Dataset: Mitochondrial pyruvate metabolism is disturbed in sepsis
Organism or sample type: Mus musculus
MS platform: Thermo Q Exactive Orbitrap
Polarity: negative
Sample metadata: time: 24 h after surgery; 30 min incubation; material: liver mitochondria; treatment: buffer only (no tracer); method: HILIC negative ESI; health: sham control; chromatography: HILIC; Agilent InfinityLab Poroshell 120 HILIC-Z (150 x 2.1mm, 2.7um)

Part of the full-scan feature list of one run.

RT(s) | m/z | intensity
93 | 725.234 | 2.0e6
93 | 473.059 | 1.9e6
93 | 547.198 | 1.9e6
93 | 429.123 | 1.7e6
93 | 416.139 | 1.4e6
93 | 740.140 | 1.3e6
93 | 431.138 | 1.2e6
93 | 415.108 | 1.2e6
93 | 543.203 | 1.1e6
93 | 445.154 | 1.1e6
93 | 600.298 | 1.1e6
93 | 719.200 | 1.0e6
93 | 192.087 | 1.0e6
93 | 544.199 | 1.0e6
93 | 496.177 | 9.3e5
93 | 765.226 | 8.8e5
93 | 739.143 | 7.0e5
93 | 558.251 | 5.7e5
93 | 788.265 | 5.4e5
93 | 500.234 | 5.3e5
93 | 586.282 | 4.9e5
93 | 905.294 | 4.7e5
94 | 75.916 | 8.2e6
94 | 665.213 | 4.2e6
94 | 1007.323 | 1.8e6
94 | 158.939 | 5.6e5
95 | 76.139 | 2.8e6
95 | 119.034 | 2.2e6
95 | 462.127 | 2.0e6
95 | 71.013 | 1.4e6
95 | 402.117 | 7.9e5
96 | 681.208 | 1.4e6
96 | 456.170 | 4.9e5
96 | 405.136 | 4.8e5
96 | 89.023 | 5.9e6
96 | 82.585 | 4.9e6
96 | 729.228 | 3.8e6
96 | 684.197 | 2.9e6
96 | 119.034 | 2.6e6
96 | 71.013 | 2.1e6
96 | 113.930 | 1.2e6
96 | 82.697 | 1.1e6
96 | 443.139 | 1.0e6
96 | 339.091 | 8.7e5
96 | 418.126 | 6.8e5
96 | 441.123 | 6.6e5
96 | 76.250 | 6.4e5
96 | 435.089 | 6.0e5
96 | 400.916 | 5.7e5
96 | 683.694 | 5.0e5
96 | 175.024 | 4.8e5
96 | 114.041 | 4.8e5
97 | 384.113 | 1.2e6
97 | 413.128 | 8.3e5
97 | 399.113 | 8.0e5
97 | 521.171 | 7.4e5
97 | 100.285 | 5.7e5
97 | 76.027 | 1.0e7
97 | 100.284 | 1.6e6
97 | 684.258 | 1.5e6
97 | 170.808 | 1.4e6
97 | 85.279 | 1.0e6
97 | 128.586 | 8.6e5
97 | 92.326 | 7.7e5
97 | 117.123 | 7.3e5
97 | 90.019 | 5.8e5
97 | 682.211 | 4.8e5
97 | 398.796 | 4.3e5
98 | 76.139 | 2.6e6
98 | 415.144 | 6.0e5
98 | 445.118 | 5.3e5
98 | 682.755 | 4.5e5
99 | 683.200 | 1.2e7
99 | 89.024 | 5.1e6
99 | 341.089 | 9.6e5
99 | 401.101 | 9.6e5
99 | 429.160 | 8.2e5
99 | 341.086 | 7.4e5
99 | 464.140 | 6.9e5
99 | 401.143 | 6.1e6
99 | 341.119 | 5.6e6
99 | 221.066 | 4.4e6
99 | 388.107 | 2.8e6
100 | 75.916 | 1.3e7
100 | 113.024 | 2.1e6
100 | 87.009 | 1.1e6
100 | 89.024 | 9.9e5
101 | 341.092 | 1.9e6
101 | 550.201 | 1.9e6
101 | 208.058 | 1.3e6
101 | 683.272 | 7.5e5
101 | 79.956 | 4.4e5
101 | 401.117 | 4.0e6
101 | 203.055 | 7.0e5
101 | 683.280 | 7.0e5
101 | 235.972 | 6.9e5
101 | 208.055 | 6.6e5
101 | 208.054 | 4.7e5
102 | 99.147 | 1.2e6
102 | 130.944 | 7.5e5
